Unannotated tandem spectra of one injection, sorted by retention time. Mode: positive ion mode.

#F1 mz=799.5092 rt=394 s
799.508 100
663.408 9
279.156 7
664.410 6
797.496 4
407.239 4
123.040 4
743.450 4
137.056 2
209.078 2
195.098 2
389.080 2
197.079 2
237.108 2
504.280 2
311.145 2
425.210 2
266.148 2

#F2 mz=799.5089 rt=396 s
799.509 100
407.241 41
488.298 32
663.408 12
489.301 10
279.156 9
408.244 9
664.414 5
151.072 5
360.215 3
219.123 3
123.040 2
490.307 2
409.247 2
665.416 1
266.147 1
797.506 1
280.162 1

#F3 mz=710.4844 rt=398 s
330.133 100
376.139 91
284.127 76
348.144 68
302.138 65
386.196 44
286.143 42
394.150 29
358.128 28
312.123 28
404.207 27
331.136 24
377.142 20
332.148 19
314.138 19
304.153 19
358.201 16
256.133 16

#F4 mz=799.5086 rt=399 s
799.508 100
407.240 36
578.350 31
488.295 29
732.467 23
504.279 21
577.351 17
652.426 15
663.404 13
430.206 13
123.042 12
429.204 12
408.242 11
503.277 11
137.055 11
579.357 10
733.466 10
651.423 9

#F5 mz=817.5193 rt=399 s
817.519 100
761.451 2
732.468 2
762.457 1
123.042 1
814.529 1
645.406 1
181.083 1
815.528 1
674.392 1
733.464 1
646.411 1
197.079 1

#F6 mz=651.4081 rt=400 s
651.409 100
649.393 45
595.346 6
593.329 4
279.157 4
596.348 2
594.332 1
521.272 1

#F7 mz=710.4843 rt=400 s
330.134 100
358.201 98
284.127 95
374.123 91
386.196 86
376.138 76
302.140 52
348.144 46
346.129 38
256.132 37
460.269 35
328.118 35
260.092 33
387.198 32
356.186 30
285.130 26
359.204 23
300.124 22

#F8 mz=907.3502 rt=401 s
651.409 100
407.241 61
907.347 45
369.153 40
652.411 40
404.258 39
181.083 38
565.389 38
197.077 38
367.138 35
251.090 33
367.175 33
209.077 31
137.055 26
374.124 25
123.039 24
195.096 24
267.123 21

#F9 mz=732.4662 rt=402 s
732.467 100
730.451 25
676.404 5
674.390 3
677.410 2
209.077 2
181.081 2
123.040 2
602.331 2
565.388 2
137.057 1
369.191 1
329.159 1
255.119 1
195.099 1
193.080 1
253.141 1
197.077 1

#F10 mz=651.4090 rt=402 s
651.409 100
649.394 82
123.038 12
137.058 11
197.076 10
593.330 10
255.121 8
195.097 8
565.386 8
123.076 7
223.092 7
329.156 6
295.152 6
251.092 6
351.178 6
163.074 6
179.065 6
267.123 6

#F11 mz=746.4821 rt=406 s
746.482 100
744.467 76
690.421 5
688.401 4
663.406 3
689.407 2
691.423 2

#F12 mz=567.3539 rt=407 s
215.070 100
289.143 88
187.075 61
233.081 57
317.139 48
261.077 35
273.073 32
275.128 28
261.148 27
243.066 26
123.040 25
189.089 21
173.059 20
219.065 19
235.096 19
223.094 18
205.085 17
159.080 16

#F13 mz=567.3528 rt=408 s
215.070 100
289.142 85
187.074 48
317.138 37
233.080 31
261.148 23
123.041 22
261.074 22
243.066 16
290.145 16
275.127 15
181.082 14
197.076 14
209.078 13
363.216 13
323.145 12
237.112 11
223.093 10

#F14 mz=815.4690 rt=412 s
565.385 100
273.072 81
566.388 36
274.076 13
567.393 7
505.361 7
123.040 5
255.060 4
209.078 4
815.467 3
237.109 3
197.078 3
181.082 3
506.371 3
137.055 2
211.092 2
255.118 2
195.098 2

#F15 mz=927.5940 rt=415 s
927.593 100
407.241 21
616.383 18
617.384 6
219.123 5
408.244 4
266.147 4
663.412 3
279.155 3
151.073 2
347.205 2
664.417 2
360.217 2
618.389 1
91.038 1
123.040 1
925.629 1
209.077 1

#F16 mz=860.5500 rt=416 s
860.550 100
858.535 8
804.487 3
805.491 1

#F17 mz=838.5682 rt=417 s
402.155 100
384.144 59
448.160 53
458.217 48
356.148 37
420.166 37
514.281 35
403.158 25
430.149 25
374.159 24
504.222 24
338.137 23
440.207 22
385.146 16
459.222 13
476.227 13
532.290 12
412.211 12

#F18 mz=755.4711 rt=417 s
755.471 100
699.406 3
753.455 2
209.078 2
700.410 1
197.076 1
123.040 1
431.206 1
137.055 1
237.108 1
267.122 1
184.072 1
273.075 1
253.102 1
357.130 1
255.116 1
195.099 1
223.094 1

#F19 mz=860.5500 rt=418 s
860.550 100
858.535 34
804.488 3
802.471 1
805.490 1

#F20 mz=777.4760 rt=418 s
777.477 100
721.417 6
723.427 4
722.412 3
724.431 1
647.341 1
181.081 1
123.040 1
255.123 1
341.160 1
279.152 1
197.079 1
195.095 1
383.162 1
137.055 1
251.126 1
665.347 1
295.154 1

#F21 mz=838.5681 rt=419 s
402.154 100
458.216 72
384.144 69
338.138 63
514.279 55
356.149 51
448.160 46
412.213 36
486.287 34
440.208 33
420.165 28
374.158 24
588.356 24
400.143 24
403.158 23
459.222 23
504.222 22
310.142 20

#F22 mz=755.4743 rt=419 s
755.471 100
321.096 23
377.158 20
433.223 15
303.086 13
339.107 10
367.102 9
275.090 8
753.458 8
359.150 6
257.081 6
123.040 6
349.094 5
423.165 5
179.033 5
331.151 5
357.137 5
255.120 4

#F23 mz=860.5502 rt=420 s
860.550 100
858.535 25
804.484 3
805.493 1
255.120 1
730.414 1
415.181 1
123.041 1
209.077 1
802.475 1
195.100 1
193.080 1
181.084 1
369.187 1
803.468 1
197.077 1
341.157 1

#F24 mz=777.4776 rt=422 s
777.477 100
721.414 6
723.429 5
722.415 2
724.428 1
279.155 1
649.356 1
257.080 1
405.228 1
123.039 1
665.350 1
647.342 1
255.120 1
137.056 1
703.398 1
704.405 1
151.071 1
407.238 1

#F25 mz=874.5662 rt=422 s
874.565 100
872.551 89
816.487 2
818.505 2

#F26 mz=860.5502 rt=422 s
860.551 100
858.538 21
209.078 6
197.075 6
123.041 5
137.056 5
195.098 4
279.157 4
779.491 3
255.122 3
804.483 3
535.326 3
266.148 3
407.236 3
267.122 3
237.108 3
179.068 2
281.135 2

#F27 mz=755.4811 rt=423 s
755.472 100
257.080 23
331.153 14
405.228 13
433.223 11
359.148 7
303.159 6
229.085 6
507.294 5
479.300 5
377.231 4
349.166 4
377.156 4
258.084 4
303.086 4
699.404 3
123.041 3
273.073 3

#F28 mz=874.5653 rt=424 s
874.565 100
872.551 94
816.487 3
818.506 3

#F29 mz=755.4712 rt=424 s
755.471 100
699.407 4
257.081 3
405.227 3
331.155 2
753.451 2
700.416 1
123.041 1
507.297 1
433.223 1
359.148 1
625.335 1
137.057 1
275.090 1
303.161 1
237.107 1
479.301 1
229.087 1

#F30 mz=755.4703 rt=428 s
755.472 100
273.074 23
123.040 14
209.079 13
197.077 10
397.182 8
193.081 8
699.411 7
295.152 7
255.120 7
253.101 7
753.446 6
179.068 6
267.124 6
329.157 6
365.190 6
223.092 5
385.184 5

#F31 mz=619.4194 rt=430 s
619.418 100
617.403 13
563.353 4
329.156 3
123.040 3
195.097 3
197.079 3
137.057 3
313.161 3
209.076 3
255.116 2
181.085 2
565.373 2
193.081 2
183.064 2
540.002 2
341.158 2
311.146 2

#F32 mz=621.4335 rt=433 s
621.434 100
619.424 19
123.040 5
565.373 4
137.056 3
540.002 2
329.156 2
255.119 2
181.081 2
605.359 2
323.144 2
209.076 1
566.373 1
197.077 1
311.143 1
235.131 1
295.148 1
491.301 1

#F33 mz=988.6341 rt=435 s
988.634 100
986.620 9
932.572 2
933.579 1

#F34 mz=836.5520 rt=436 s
836.553 100
688.406 40
689.411 14
586.334 12
734.482 9
660.409 8
762.479 6
484.271 6
632.341 5
486.290 5
123.041 5
735.492 5
632.419 5
209.077 5
763.478 4
614.328 4
558.334 4
195.097 4

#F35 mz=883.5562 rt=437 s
883.555 100
881.539 11
827.498 2
881.629 2
137.056 1
209.078 1
828.506 1
237.110 1
267.120 1
181.081 1
255.120 1
211.096 1
153.050 1
197.078 1
123.040 1
311.142 1
825.466 1
323.150 1

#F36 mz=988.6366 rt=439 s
988.636 100
986.623 51
932.566 2
930.555 1
123.042 1

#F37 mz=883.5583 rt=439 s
883.559 100
881.540 8
881.633 6
123.039 4
197.076 3
223.095 2
237.107 2
251.126 2
137.055 2
255.120 2
827.499 2
209.077 2
487.232 2
329.158 2
383.171 2
483.256 1
533.320 1
323.148 1

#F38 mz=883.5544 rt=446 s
883.555 100
827.494 3
881.532 2
828.503 1
385.168 1
123.041 1
487.231 1
533.314 1
413.157 1
459.239 1
179.067 1
561.302 1

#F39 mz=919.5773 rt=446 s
919.578 100
863.513 2
864.523 1

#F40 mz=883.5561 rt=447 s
883.557 100
827.487 2
881.544 2
828.505 1
181.083 1
209.077 1
403.177 1

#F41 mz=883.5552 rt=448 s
883.556 100
827.495 3
881.540 3
828.497 2
123.039 1
411.202 1
253.103 1
137.054 1
281.103 1
881.424 1
153.048 1
181.079 1
295.153 1
209.081 1
255.126 1
223.091 1
221.113 1
829.496 1

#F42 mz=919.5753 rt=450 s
919.575 100
863.511 2
864.512 1
407.238 1
279.154 1

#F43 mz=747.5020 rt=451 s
747.501 100
745.485 13
691.436 3
255.119 2
181.083 1
385.183 1
123.040 1
197.075 1
387.200 1
237.107 1
137.056 1
692.434 1
195.100 1
283.114 1
329.159 1
121.062 1
183.063 1
369.183 1

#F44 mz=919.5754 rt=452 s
919.575 100
863.512 2
864.519 1
279.156 1

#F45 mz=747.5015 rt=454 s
747.502 100
745.486 9
691.443 4
123.041 2
255.120 2
385.190 2
693.451 2
195.097 2
181.082 1
692.440 1
137.056 1
387.199 1
197.075 1
237.111 1
689.429 1
283.113 1
311.148 1
209.074 1

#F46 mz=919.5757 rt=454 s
919.576 100
197.076 3
123.039 3
195.098 2
863.509 2
255.120 2
864.519 2
253.104 2
181.081 2
211.094 2
209.078 2
121.062 1
455.217 1
237.108 1
193.084 1
137.055 1
251.125 1
325.162 1

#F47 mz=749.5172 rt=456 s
749.517 100
747.503 60
693.455 4
691.438 3
746.493 3
694.456 2

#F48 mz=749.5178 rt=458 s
749.517 100
747.501 22
693.455 4
123.040 2
694.454 2
181.082 1
387.200 1
329.157 1
137.055 1
237.109 1
255.119 1
295.150 1
279.160 1
443.228 1
747.380 1
691.441 1
193.081 1
746.493 1

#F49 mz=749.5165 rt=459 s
749.516 100
747.500 15
693.452 3
123.041 3
255.120 2
385.182 2
197.076 1
209.079 1
694.457 1
329.157 1
251.087 1
181.083 1
313.162 1
277.137 1
183.060 1
295.146 1
165.050 1
195.101 1

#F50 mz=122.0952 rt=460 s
122.094 100
107.072 27
106.063 26
79.053 12
105.042 12
120.079 11
108.075 5
95.047 5
80.059 3
78.039 3
81.069 3
94.063 2
110.057 2

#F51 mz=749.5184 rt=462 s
749.518 100
747.503 18
255.122 4
123.041 4
693.459 4
385.186 3
181.081 3
223.095 3
329.158 3
137.057 2
209.077 2
387.205 2
195.099 2
197.078 2
694.463 2
237.109 2
183.057 2
283.116 2

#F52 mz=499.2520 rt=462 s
123.041 100
181.083 80
237.109 78
255.121 52
295.152 51
195.098 50
209.077 50
193.084 48
137.056 48
183.061 46
309.169 44
223.096 43
235.129 38
497.272 37
164.080 36
253.102 32
267.117 31
179.102 31

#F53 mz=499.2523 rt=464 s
123.041 100
181.084 81
237.110 61
137.056 60
195.098 44
255.120 43
295.151 40
223.095 39
209.077 37
121.062 37
183.061 34
235.129 32
497.239 30
309.168 30
499.252 30
267.123 29
139.070 27
367.175 25

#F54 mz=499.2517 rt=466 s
181.083 100
123.041 77
237.110 67
255.121 55
195.097 54
137.057 49
179.065 48
209.079 43
121.062 42
267.121 41
183.061 38
253.104 38
295.152 37
197.076 35
223.093 34
193.084 32
239.122 31
235.130 31

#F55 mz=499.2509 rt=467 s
123.041 100
181.083 74
237.110 61
255.120 59
209.077 58
197.078 53
223.094 44
499.251 41
195.097 40
137.056 37
295.149 35
165.051 34
497.265 33
121.060 30
267.118 28
369.191 28
253.106 26
177.088 26

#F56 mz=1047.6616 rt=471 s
1047.661 100
991.592 2
237.111 1
123.041 1
137.057 1
165.086 1
209.080 1
489.242 1
327.149 1
992.595 1
197.082 1
208.108 1
459.227 1
181.085 1
565.291 1
572.280 1
139.071 1
165.051 1

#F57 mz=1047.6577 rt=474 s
1047.657 100
991.588 2
295.147 1
181.078 1
1045.593 1
489.237 1
541.262 1
992.592 1
267.118 1
487.208 1
312.144 1
609.316 1
403.192 1
385.181 1
253.139 1
179.070 1
503.261 1
613.332 1

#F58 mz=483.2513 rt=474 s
237.108 100
123.041 97
209.076 57
195.099 50
295.151 47
223.092 46
181.081 43
483.250 42
235.130 40
121.061 39
179.066 38
197.076 34
277.143 33
193.082 29
137.056 25
163.073 24
267.120 24
122.094 24

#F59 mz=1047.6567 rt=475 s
1047.658 100
991.596 3
573.280 2
251.124 2
295.113 2
123.038 1
311.183 1
992.595 1
529.288 1
615.328 1
439.218 1
513.262 1
543.233 1
311.133 1
505.225 1
252.092 1
443.218 1
467.221 1

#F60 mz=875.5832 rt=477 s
875.583 100
873.573 9
237.110 3
223.094 2
251.125 2
197.078 2
123.040 2
211.089 2
499.249 2
255.117 1
819.514 1
437.212 1
307.152 1
443.226 1
441.207 1
181.080 1
501.259 1
329.158 1

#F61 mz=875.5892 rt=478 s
875.588 100
873.571 11
255.120 4
123.040 3
819.516 3
195.097 2
253.104 2
443.226 2
137.055 2
209.079 2
179.068 2
193.082 2
181.080 2
197.078 2
223.095 1
325.160 1
153.052 1
221.108 1

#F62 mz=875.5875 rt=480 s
875.588 100
873.577 5
137.057 4
123.042 4
209.078 4
197.079 3
271.114 3
181.083 2
255.119 2
819.517 2
443.228 2
253.107 2
237.108 2
195.100 2
357.151 2
169.047 1
251.126 1
295.150 1

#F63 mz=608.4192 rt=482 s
608.420 100
123.040 14
605.425 14
193.082 8
181.083 8
311.148 8
606.421 7
295.150 7
137.055 7
197.076 7
195.099 6
237.108 5
329.158 5
277.143 5
255.121 5
121.060 4
179.065 4
309.132 4

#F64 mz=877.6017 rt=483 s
877.600 100
875.585 42
123.041 5
874.568 4
209.079 3
197.076 2
181.081 2
311.152 2
255.121 2
873.570 2
195.100 2
821.541 2
443.230 2
385.180 2
237.115 1
121.060 1
253.103 1
353.158 1

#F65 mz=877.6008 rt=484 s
877.602 100
875.587 19
123.040 3
137.056 3
255.119 2
209.077 2
211.092 2
387.201 2
329.158 2
441.211 2
443.229 2
193.083 2
325.162 2
181.079 2
237.111 2
821.529 2
415.196 1
875.484 1

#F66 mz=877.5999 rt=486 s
877.602 100
875.585 19
123.039 4
209.078 4
195.098 3
237.112 3
137.056 3
821.541 3
181.081 2
443.220 2
281.135 2
269.133 2
415.198 2
255.118 2
223.094 2
461.237 2
459.213 2
183.060 2

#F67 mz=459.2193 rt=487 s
457.350 100
123.039 33
255.120 26
137.057 22
269.135 20
183.063 17
181.082 16
329.153 15
121.061 13
197.079 13
138.062 11
237.109 10
251.122 9
195.096 9
267.122 9
253.104 8
457.265 8
223.095 8

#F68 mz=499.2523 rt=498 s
123.040 100
181.084 85
237.111 71
255.120 67
137.056 63
195.099 53
295.152 52
223.094 50
253.141 47
197.075 44
251.127 43
183.063 41
209.079 40
309.169 39
235.132 36
499.253 35
139.074 34
253.105 32

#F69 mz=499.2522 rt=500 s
123.041 100
181.083 93
137.056 74
237.112 69
195.099 51
295.148 46
223.096 43
193.085 39
255.120 38
497.278 34
267.122 34
209.078 33
253.106 29
499.251 29
179.069 28
121.061 27
251.161 27
251.124 25

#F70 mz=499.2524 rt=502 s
123.040 100
181.083 90
295.151 69
137.056 61
209.078 53
197.079 53
237.110 44
179.066 41
255.124 41
195.100 40
179.104 40
235.131 38
251.125 37
253.104 34
253.140 32
497.239 29
309.168 29
367.176 28

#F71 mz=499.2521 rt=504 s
123.041 100
237.110 66
255.122 46
197.077 39
195.100 37
183.062 35
181.083 35
179.067 33
209.076 31
223.094 29
137.057 28
177.089 26
121.061 25
325.164 25
251.127 24
267.121 23
253.105 23
497.237 22

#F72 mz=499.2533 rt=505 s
123.041 100
181.083 84
237.107 55
195.100 47
255.120 44
137.057 41
209.080 38
197.078 35
295.151 33
253.103 31
251.127 29
121.062 28
223.091 28
193.086 25
165.050 25
309.172 24
179.067 24
497.274 23

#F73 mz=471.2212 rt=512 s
209.078 100
123.040 83
179.068 45
121.061 34
197.079 33
181.084 32
137.056 32
267.115 30
281.137 28
183.062 28
223.094 23
163.076 22
325.166 20
164.082 20
193.082 20
237.110 20
238.113 19
253.141 19

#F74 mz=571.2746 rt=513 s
123.040 100
181.082 66
329.158 58
251.127 50
295.151 47
137.057 46
253.106 44
569.297 43
183.063 43
255.120 41
197.079 39
209.077 38
311.151 36
269.136 34
195.100 32
193.083 29
323.145 29
179.103 29

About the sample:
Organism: Aspergillus terreus
Acquired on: impact HD
Preparation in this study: Fungi grown on Cheerios-based solid medium, extracted, and analysed by LC-MS/MS on a Bruker impact HD QTOF.
Study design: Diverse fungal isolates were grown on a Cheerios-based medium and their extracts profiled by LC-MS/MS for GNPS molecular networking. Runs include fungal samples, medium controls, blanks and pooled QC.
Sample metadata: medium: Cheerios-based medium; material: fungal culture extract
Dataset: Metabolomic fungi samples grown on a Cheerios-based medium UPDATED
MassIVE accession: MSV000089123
